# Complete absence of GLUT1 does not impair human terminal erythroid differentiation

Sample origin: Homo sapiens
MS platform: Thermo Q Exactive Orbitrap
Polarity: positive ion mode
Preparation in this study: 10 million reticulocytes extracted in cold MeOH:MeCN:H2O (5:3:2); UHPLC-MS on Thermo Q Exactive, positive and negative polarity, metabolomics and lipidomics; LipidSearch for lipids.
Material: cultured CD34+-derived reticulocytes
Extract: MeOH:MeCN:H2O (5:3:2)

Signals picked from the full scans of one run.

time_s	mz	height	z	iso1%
78	152.0473	8.9e3	-	-
78	255.2317	3.1e4	-	-
78	463.1302	2.7e4	-	-
78	628.1942	1.8e4	-	-
78	213.1848	9.0e3	-	-
78	146.9612	8.0e3	-	-
78	150.0445	7.6e3	-	-
78	127.9722	7.6e3	-	-
79	229.1045	2.2e4	-	-
79	222.0985	1.2e4	-	-
79	167.0706	7.8e3	-	-
79	162.0019	1.4e4	-	-
79	298.0815	1.3e4	-	-
79	703.2135	1.1e4	1	70
79	322.0768	8.5e3	-	-
79	172.1695	8.2e3	-	-
80	115.0756	1.8e4	-	-
80	157.9738	1.1e4	-	-
80	121.0287	8.1e3	-	-
80	78.9979	1.1e4	-	-
80	97.0766	9.1e3	-	-
80	447.1167	8.7e3	-	-
80	135.0806	7.5e3	-	-
80	178.0353	7.3e3	-	-
81	89.0716	9.4e3	-	-
81	117.0549	7.0e3	-	-
82	185.1536	1.6e4	-	-
82	71.5304	1.2e4	-	-
82	362.9848	9.8e3	-	-
82	429.0883	9.4e3	-	-
82	115.0506	8.9e3	-	-
82	151.1481	8.4e3	-	-
82	184.9694	8.1e3	-	-
82	109.0228	8.0e3	-	-
82	111.1173	7.3e3	-	-
82	145.0496	6.9e3	-	-
82	391.2839	1.4e5	-	-
82	106.9924	4.5e4	-	-
82	69.0456	3.5e4	-	-
82	241.2160	1.2e4	-	-
82	131.1069	1.1e4	-	-
82	180.9897	1.0e4	-	-
82	152.0706	9.6e3	-	-
82	103.0507	7.7e3	-	-
83	239.1059	1.5e4	-	-
83	195.0995	1.1e4	-	-
83	129.1388	9.6e3	-	-
83	184.9608	8.1e3	-	-
83	96.0562	6.8e3	-	-
83	70.0741	7.7e3	-	-
83	177.0644	6.9e3	-	-
84	380.1482	1.7e5	1	14
84	192.0655	1.1e4	-	-
84	130.0170	8.1e3	-	-
84	256.2633	7.9e3	-	-
84	167.0555	2.7e4	-	-
84	209.0920	1.7e4	-	-
84	83.0395	1.3e4	-	-
84	137.0597	7.4e3	-	-
85	198.0008	1.2e4	-	-
85	217.9600	1.1e4	-	-
85	75.0449	8.4e3	-	-
85	150.0445	7.6e3	-	-
85	111.0099	7.2e3	-	-
85	166.0863	2.2e5	1	10
85	120.0811	1.7e5	1	13
85	149.0598	1.4e4	-	-
85	87.5063	1.1e4	-	-
85	190.0531	9.6e3	-	-
85	167.9985	6.7e3	-	-
86	176.0134	1.6e4	-	-
86	129.9792	7.7e3	-	-
86	232.1188	7.2e3	-	-
86	167.0707	7.0e3	-	-
87	79.0187	2.0e5	-	-
87	99.0142	4.7e4	-	-
87	636.7583	2.7e4	-	-
87	167.1431	2.2e4	-	-
87	227.1640	1.6e4	-	-
87	659.8342	1.6e4	-	-
87	127.0868	1.1e4	-	-
87	360.9675	8.7e3	-	-
87	221.0844	7.7e3	-	-
87	630.1918	7.2e3	-	-
87	159.9456	6.3e3	-	-
87	631.8030	9.1e4	1	15
87	197.1536	8.2e3	-	-
88	162.9981	1.2e5	-	-
88	116.9665	5.4e4	-	-
88	614.7764	5.1e4	1	15
88	137.9869	3.6e4	-	-
88	140.9821	2.7e4	-	-
88	392.1481	1.2e4	-	-
88	79.5203	1.2e4	-	-
88	161.0961	1.1e4	-	-
88	556.1726	7.8e3	-	-
88	201.1093	6.9e3	-	-
88	141.9791	2.4e4	-	-
88	97.0290	1.1e4	-	-
88	142.0863	8.1e3	-	-
88	313.2734	7.9e3	-	-
89	99.5317	1.8e4	-	-
89	82.9457	9.6e3	-	-
89	394.1276	8.9e3	-	-
89	158.1176	6.9e3	-	-
90	667.1758	1.2e4	-	-
90	596.1360	1.0e4	-	-
90	119.0857	8.0e3	-	-
90	151.1481	8.0e3	-	-
90	239.1487	7.1e3	-	-
90	155.9671	7.0e3	-	-
90	187.0939	6.5e4	-	-
90	125.0235	4.0e4	-	-
90	149.9529	1.4e4	-	-
90	90.9483	1.1e4	-	-
90	239.2368	9.5e3	-	-
90	103.0507	8.5e3	-	-
90	162.0761	8.3e3	-	-
90	178.0354	7.9e3	-	-
92	87.5060	1.2e4	-	-
92	117.0662	2.6e4	-	-
92	72.0691	1.8e4	-	-
92	110.0717	1.2e4	-	-
92	89.0716	8.8e3	-	-
93	100.0398	1.1e5	-	-
93	98.0719	5.8e4	-	-
93	179.0927	4.3e4	-	-
93	71.0613	3.9e4	-	-
93	84.0564	3.5e4	-	-
93	72.0453	3.4e4	-	-
93	131.0816	3.2e4	-	-
93	122.0715	3.0e4	-	-
93	100.0637	3.0e4	-	-
93	85.0404	2.0e4	-	-
93	111.0921	1.9e4	-	-
93	126.1028	1.9e4	-	-
93	129.0660	1.4e4	-	-
93	156.0768	1.3e4	-	-
93	593.1571	1.3e4	-	-
93	227.2004	1.3e4	-	-
93	197.1033	1.2e4	-	-
93	91.0282	1.1e4	-	-
93	83.0223	1.1e4	-	-
93	238.1296	9.4e3	-	-
93	137.0822	8.8e3	-	-
93	96.0562	8.3e3	-	-
93	113.0350	7.5e3	-	-
93	99.0558	8.7e4	-	-
93	103.0871	8.9e3	-	-
93	151.9496	8.2e3	-	-
93	109.0228	7.6e3	-	-
93	129.9792	6.3e3	-	-
94	112.0761	1.3e4	-	-
94	186.1853	9.0e3	-	-
94	97.0766	8.2e3	-	-
94	606.0844	7.9e3	-	-
94	135.0806	7.5e3	-	-
94	68.0504	6.7e3	-	-
94	208.9437	1.4e4	-	-
94	526.9534	8.8e3	-	-
94	119.0818	7.4e3	-	-
94	188.1280	6.1e3	-	-
95	89.9405	1.7e4	-	-
95	133.1013	8.0e3	-	-
95	208.9820	7.6e3	-	-
95	103.0395	6.9e3	-	-
95	428.0365	2.1e5	1	12
95	187.0002	2.0e4	-	-
95	225.1313	2.0e4	-	-
95	246.1447	1.3e4	-	-
95	341.0031	1.1e4	-	-
95	324.2167	1.0e4	-	-
95	269.2109	1.0e4	-	-
95	183.1379	9.3e3	-	-
95	472.0006	8.1e3	-	-
95	167.0706	7.9e3	-	-
96	373.0973	2.2e4	-	-
96	140.9949	1.9e4	-	-
96	293.1744	1.2e4	-	-
96	164.9205	1.0e4	-	-
96	113.0907	9.2e3	-	-
96	434.1696	7.0e3	-	-
97	115.0756	1.7e4	-	-
97	99.0142	4.2e4	-	-
97	87.5064	1.0e4	-	-
97	88.9691	1.0e4	-	-
97	115.0393	8.9e3	-	-
97	485.1122	8.0e3	-	-
97	204.1231	7.4e3	-	-
98	128.9509	2.1e5	-	-
98	131.9743	8.6e4	-	-
98	200.9723	5.6e4	-	-
98	176.9718	3.6e4	-	-
98	450.0183	3.2e4	-	-
98	135.9454	3.1e4	-	-
98	156.9660	3.1e4	-	-
98	171.9929	2.9e4	-	-
98	163.9402	2.9e4	-	-
98	236.9385	2.5e4	-	-
98	145.9544	2.2e4	-	-
98	238.1073	2.1e4	-	-
98	322.9925	2.0e4	-	-
98	161.9696	1.9e4	-	-
98	156.0421	1.7e4	-	-
98	145.9297	1.6e4	-	-
98	182.1176	1.4e4	-	-
98	243.0263	1.4e4	-	-
98	225.0158	1.1e4	-	-
98	555.1762	1.1e4	-	-
98	135.0029	9.7e3	-	-
98	152.0473	9.1e3	-	-
98	217.0659	8.7e3	-	-
98	151.1481	7.2e3	-	-
98	186.9562	1.3e5	-	-
98	376.6146	4.8e4	-	-
98	205.0859	1.6e4	-	-
98	140.1070	1.3e4	-	-
98	322.0767	1.1e4	-	-
98	90.9773	1.0e4	-	-
98	107.0496	9.8e3	-	-
98	184.9608	8.9e3	-	-
98	70.9588	7.9e3	-	-
98	121.0287	7.1e3	-	-
99	424.1744	4.5e4	-	-
99	100.0117	3.2e4	-	-
99	180.9897	9.8e3	-	-
99	247.1665	2.3e5	-	-
99	210.1124	1.0e5	-	-
99	384.1147	8.5e4	-	-
99	173.0783	5.7e4	-	-
99	212.1492	5.5e4	-	-
99	220.1179	5.1e4	-	-
99	233.0785	4.3e4	-	-
99	107.0707	2.1e4	-	-
99	91.0580	1.2e4	-	-
100	178.1226	2.5e5	-	-
100	82.5378	1.5e5	-	-
100	228.1206	1.5e5	-	-
100	438.1540	1.2e5	-	-
100	184.0580	1.0e5	-	-
100	140.0682	6.9e4	-	-
100	187.0938	4.8e4	-	-
100	88.0050	3.9e4	-	-
100	233.1495	3.7e4	-	-
100	132.1021	3.3e4	-	-
100	208.1332	3.1e4	-	-
100	114.9645	2.5e4	-	-
100	116.1438	2.4e4	-	-
100	165.1134	2.1e4	-	-
100	88.1128	1.5e4	-	-
100	116.9623	1.4e4	-	-
100	232.1543	1.4e5	-	-
100	302.1960	7.8e4	-	-
100	230.1401	6.3e4	-	-
100	97.5150	5.5e4	-	-
100	162.0761	4.5e4	-	-
100	231.0839	3.7e4	-	-
100	236.1280	3.3e4	-	-
100	90.0087	2.0e4	-	-
101	247.1289	2.4e5	-	-
101	201.1096	2.4e5	-	-
101	461.2628	1.5e5	-	-
101	447.1543	1.4e5	-	-
101	406.1641	1.1e5	-	-
101	461.5135	8.8e4	-	-
101	445.1386	7.1e4	-	-
101	157.0835	6.6e4	-	-
101	175.0966	5.1e4	-	-
101	166.0864	3.5e4	-	-
101	120.0811	3.2e4	-	-
101	234.0973	2.9e4	-	-
101	250.1436	2.6e4	-	-
101	185.1147	2.2e5	-	-
101	177.1122	1.8e5	-	-
101	176.0740	1.7e5	-	-
101	89.0604	1.1e5	-	-
101	318.1660	1.1e5	-	-
101	569.1822	1.1e5	-	-
101	170.0812	9.8e4	-	-
101	276.1805	9.4e4	-	-
101	151.0966	8.8e4	-	-
101	200.0919	7.2e4	-	-
101	127.1120	6.5e4	-	-
101	111.9688	6.1e4	-	-
101	229.1547	5.7e4	-	-
101	122.0967	3.8e4	-	-
101	150.1278	3.2e4	-	-
101	86.0972	2.4e4	-	-
101	215.0888	2.0e4	-	-
101	110.0605	1.9e4	-	-
101	124.0759	1.8e4	-	-
101	171.1379	1.6e4	-	-
101	142.0864	1.5e4	-	-
102	116.0710	2.0e5	-	-
102	367.1500	1.9e5	-	-
102	308.0910	1.9e5	1	10
102	518.1781	1.7e5	-	-
102	183.1020	1.6e5	-	-
102	245.1360	1.5e5	-	-
102	231.1704	1.3e5	-	-
102	77.9996	1.3e5	-	-
102	438.1904	8.2e4	-	-
102	450.1902	7.8e4	-	-
102	152.0707	5.5e4	-	-
102	111.0445	5.4e4	-	-
102	254.1961	4.6e4	-	-
102	130.0653	2.9e4	-	-
102	126.9677	2.1e4	-	-
102	209.1384	2.4e5	-	-
102	140.0707	1.1e5	-	-
102	439.1983	1.0e5	-	-
102	100.0762	8.9e4	-	-
102	227.0888	8.1e4	-	-
102	452.2061	7.3e4	-	-
102	157.0862	6.4e4	-	-
102	180.1020	5.6e4	-	-
102	211.0939	5.2e4	-	-
102	197.0782	5.1e4	-	-
102	199.0939	4.5e4	-	-
102	138.9954	2.3e4	-	-
102	98.9619	1.9e4	-	-
102	380.2556	1.8e5	1	25
102	151.0242	4.7e4	-	-
102	464.2062	4.4e4	-	-
102	382.2718	4.1e4	-	-
102	187.0968	2.5e4	-	-
102	173.1173	2.0e4	-	-
103	246.1700	2.4e5	-	-
103	794.1149	1.6e5	-	-
103	185.1177	1.4e5	-	-
103	85.0656	1.3e5	-	-
103	149.0962	1.0e5	-	-
103	99.0811	8.7e4	-	-
103	121.1015	6.8e4	-	-
103	143.1067	6.3e4	-	-
103	135.1017	6.2e4	-	-
103	139.1118	5.6e4	-	-
103	139.0754	4.7e4	-	-
103	168.0656	4.3e4	-	-
103	157.1223	3.0e4	-	-
103	199.9878	2.9e4	-	-
103	84.0645	2.8e4	-	-
103	155.0703	2.7e4	-	-
103	100.0145	2.6e4	-	-
103	123.0407	2.5e4	-	-
103	133.9303	2.3e4	-	-
103	133.9747	2.2e4	-	-
103	186.9810	2.0e4	-	-
103	159.0837	2.1e5	-	-
103	100.5105	1.7e5	-	-
103	90.5265	1.7e5	-	-
103	144.0656	1.5e5	-	-
103	488.2041	1.4e5	-	-
103	223.1541	1.3e5	-	-
103	199.0753	7.4e4	-	-
103	441.1439	6.1e4	-	-
103	156.1020	5.9e4	-	-
103	98.0142	5.2e4	-	-
103	190.0897	5.1e4	-	-
103	197.1285	4.5e4	-	-
103	171.1018	4.4e4	-	-
103	151.1119	4.3e4	-	-
103	125.0599	3.3e4	-	-
103	137.0962	3.3e4	-	-
103	151.0755	3.0e4	-	-
103	227.1253	2.7e4	-	-
103	135.0806	2.4e4	-	-
104	166.0500	2.1e5	-	-
104	113.0602	1.7e5	-	-
104	138.0551	1.5e5	-	-
104	480.2010	1.3e5	-	-
104	688.3199	2.6e5	2	42
104	606.0838	2.5e5	-	-
104	606.0044	2.2e5	-	-
104	658.4819	1.7e5	-	-
104	721.5745	1.7e5	-	-
104	605.9634	1.5e5	-	-
104	688.7297	1.4e5	-	-
104	657.9596	5.4e4	-	-
104	658.8739	2.6e5	-	-
104	721.0502	2.4e5	3	184
104	631.0864	2.3e5	3	74
104	658.7426	2.3e5	-	-
104	605.9234	2.0e5	-	-
104	622.6217	1.9e5	-	-
104	622.1659	1.7e5	-	-
104	684.9829	1.6e5	-	-
104	688.3666	1.5e5	-	-
104	658.4364	1.3e5	-	-
104	605.8841	6.4e4	-	-
104	198.0762	5.1e4	-	-
105	841.3348	2.5e5	-	-
105	757.3521	2.4e5	-	-
105	757.4519	2.2e5	-	-
105	183.1017	1.8e5	-	-
105	688.7760	1.4e5	-	-
105	436.2114	1.4e5	-	-
105	688.2739	7.8e4	-	-
105	223.0939	7.6e4	-	-
105	117.0914	7.4e4	-	-
